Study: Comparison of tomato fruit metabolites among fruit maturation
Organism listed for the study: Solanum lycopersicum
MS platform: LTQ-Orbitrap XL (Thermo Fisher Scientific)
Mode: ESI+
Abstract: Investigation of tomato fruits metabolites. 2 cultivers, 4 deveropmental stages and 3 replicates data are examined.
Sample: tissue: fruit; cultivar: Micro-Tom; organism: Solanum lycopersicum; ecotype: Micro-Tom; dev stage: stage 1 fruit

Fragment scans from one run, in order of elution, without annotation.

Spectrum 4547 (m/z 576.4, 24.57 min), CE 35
576.1[100]
559.1[1]

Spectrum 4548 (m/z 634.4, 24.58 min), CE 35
574.1[100]
634.0[76]
575.1[14]

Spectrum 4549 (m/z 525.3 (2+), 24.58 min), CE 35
576.1[100]
456.4[26]
294.7[13]
414.0[13]
577.2[8]
434.9[7]
324.6[6]
515.7[4]
449.8[3]
368.8[3]

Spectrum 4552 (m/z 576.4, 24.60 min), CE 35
576.1[100]

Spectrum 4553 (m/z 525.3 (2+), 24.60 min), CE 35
576.2[100]
577.1[50]
456.5[22]
294.6[11]
414.0[10]
434.9[6]
455.7[5]
324.6[4]
415.1[4]
435.6[3]
515.8[3]
457.7[3]
618.5[2]
369.0[2]

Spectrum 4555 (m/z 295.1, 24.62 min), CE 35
258.5[100]
240.4[32]
276.6[19]
162.6[17]
114.6[14]
144.7[6]
216.5[6]
126.7[5]
222.7[3]
239.5[3]
132.7[2]

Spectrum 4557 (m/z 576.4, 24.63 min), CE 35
576.1[100]

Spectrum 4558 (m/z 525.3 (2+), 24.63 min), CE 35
576.1[100]
577.1[75]
456.6[20]
294.7[12]
414.1[8]
456.0[8]
415.1[7]
457.6[7]
435.0[5]
324.6[5]
435.6[4]
450.4[4]
295.8[3]
516.5[3]

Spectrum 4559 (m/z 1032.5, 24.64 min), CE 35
1032.3[100]
1015.2[6]
576.2[6]
414.0[6]
1014.3[4]
900.2[3]
396.1[2]
870.2[2]
901.3[2]
577.2[1]
415.1[1]
871.1[1]

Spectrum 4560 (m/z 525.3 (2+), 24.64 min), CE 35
576.1[100]
577.1[57]
456.6[26]
294.7[15]
414.2[10]
435.4[7]
415.1[7]
457.5[7]
455.9[6]
324.7[5]
450.4[4]
295.8[3]
578.1[2]

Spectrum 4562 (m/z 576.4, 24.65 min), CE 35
576.2[100]

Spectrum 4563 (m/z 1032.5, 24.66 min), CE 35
1032.2[100]
576.1[7]
414.0[7]
1015.4[6]
1014.3[5]
900.1[2]
870.3[2]
396.1[2]
901.4[2]
738.2[1]
577.2[1]
415.2[1]
871.3[1]

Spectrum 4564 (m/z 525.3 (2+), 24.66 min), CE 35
576.1[100]
577.1[36]
456.5[26]
294.6[13]
414.0[9]
435.3[5]
324.6[4]
415.1[3]
369.1[3]
515.9[3]
457.5[3]
449.7[2]
455.5[2]
434.5[2]

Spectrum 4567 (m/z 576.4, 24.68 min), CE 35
576.1[100]

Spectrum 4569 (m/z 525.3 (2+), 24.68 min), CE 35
576.1[100]
577.1[52]
456.4[25]
294.7[11]
414.0[9]
415.2[4]
324.6[4]
457.6[4]
435.4[4]
434.6[4]
516.3[3]
369.3[2]

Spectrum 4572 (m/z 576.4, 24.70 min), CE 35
576.2[100]

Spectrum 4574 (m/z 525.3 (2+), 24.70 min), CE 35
576.1[100]
577.1[52]
456.4[23]
294.7[13]
414.0[9]
435.1[8]
457.5[6]
324.6[4]
455.7[4]
415.1[4]
369.1[3]
516.0[3]
450.3[2]
295.7[2]

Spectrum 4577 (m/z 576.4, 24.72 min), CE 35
576.1[100]

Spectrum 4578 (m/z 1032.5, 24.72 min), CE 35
1032.2[100]
576.2[7]
414.0[7]
1015.4[6]
1014.2[5]
900.3[2]
901.3[2]
396.1[1]
870.2[1]
577.2[1]
415.2[1]
378.2[1]
557.9[1]

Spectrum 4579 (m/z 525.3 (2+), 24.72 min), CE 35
576.2[100]
577.1[59]
456.5[23]
294.6[11]
414.0[9]
435.0[6]
457.6[5]
455.7[5]
324.6[4]
415.2[4]
449.9[3]
618.5[2]
515.8[2]
435.7[2]

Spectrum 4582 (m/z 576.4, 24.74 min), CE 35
576.1[100]

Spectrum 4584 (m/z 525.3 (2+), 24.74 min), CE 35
576.1[100]
577.1[82]
456.5[22]
294.6[13]
457.5[10]
435.3[8]
414.1[8]
415.0[7]
455.8[5]
324.7[4]
295.8[3]
516.6[3]
450.5[2]
369.4[2]

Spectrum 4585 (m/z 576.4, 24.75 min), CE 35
560.2[100]
558.3[43]
554.0[28]
519.6[27]
559.0[26]
397.1[24]
415.1[20]
253.0[10]
270.6[10]
188.7[9]

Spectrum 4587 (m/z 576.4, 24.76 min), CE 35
576.2[100]

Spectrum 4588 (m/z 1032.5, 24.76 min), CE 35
1032.2[100]
576.2[7]
414.0[7]
1015.4[6]
1014.2[5]
900.3[3]
870.3[2]
396.0[2]
901.3[2]
577.0[1]
415.1[1]
738.2[1]
871.2[1]

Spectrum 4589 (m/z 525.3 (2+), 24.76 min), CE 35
576.0[100]
456.4[29]
294.7[12]
577.2[12]
414.1[11]
434.8[8]
324.6[4]
515.9[4]
449.8[3]

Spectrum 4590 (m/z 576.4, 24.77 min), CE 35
576.3[100]
560.2[2]
558.1[1]
559.2[1]
567.7[1]
415.0[1]

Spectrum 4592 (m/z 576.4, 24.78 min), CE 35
576.2[100]

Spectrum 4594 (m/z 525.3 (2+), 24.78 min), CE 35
576.1[100]
456.5[22]
294.7[14]
414.1[13]
577.0[9]
434.8[8]
455.8[7]
368.8[4]
324.8[3]
516.1[3]
449.8[2]
515.4[2]

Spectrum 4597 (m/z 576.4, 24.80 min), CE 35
576.1[100]

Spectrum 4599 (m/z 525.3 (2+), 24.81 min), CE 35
576.1[100]
577.2[73]
456.5[24]
294.7[14]
414.1[9]
457.5[8]
435.3[8]
415.1[7]
455.8[5]
324.6[5]
295.7[2]
369.0[2]
450.5[2]

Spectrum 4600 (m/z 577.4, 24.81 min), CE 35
577.1[100]

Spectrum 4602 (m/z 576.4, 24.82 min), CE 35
576.2[100]

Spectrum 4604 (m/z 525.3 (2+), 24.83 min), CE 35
576.1[100]
577.2[69]
456.5[23]
294.7[12]
414.1[8]
457.6[7]
415.1[6]
435.5[5]
434.8[5]
324.6[4]
455.7[4]
516.5[3]
295.7[2]
368.9[2]

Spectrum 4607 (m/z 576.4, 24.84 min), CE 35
576.1[100]
559.2[1]

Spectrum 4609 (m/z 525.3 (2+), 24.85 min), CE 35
576.1[100]
577.1[47]
456.5[26]
294.6[12]
414.1[10]
435.2[6]
324.7[4]
455.6[4]
457.5[4]
415.1[4]
516.1[3]
449.8[3]
618.4[2]
559.2[2]
434.3[2]

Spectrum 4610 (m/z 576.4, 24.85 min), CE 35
560.2[100]
396.9[22]
414.9[20]
559.2[18]
520.1[11]
568.0[9]
508.0[9]
571.3[8]
539.8[7]
548.7[5]
252.9[5]
564.5[4]
553.9[3]
196.8[3]
327.1[2]

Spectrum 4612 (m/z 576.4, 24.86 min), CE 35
576.2[100]

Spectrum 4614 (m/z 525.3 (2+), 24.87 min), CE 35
576.1[100]
577.2[75]
456.4[26]
294.6[13]
414.1[9]
457.5[7]
435.3[7]
415.1[6]
455.5[5]
516.5[5]
324.7[4]
369.2[3]
434.7[3]
295.6[2]

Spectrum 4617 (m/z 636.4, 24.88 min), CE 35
576.1[100]
636.1[71]
577.2[15]
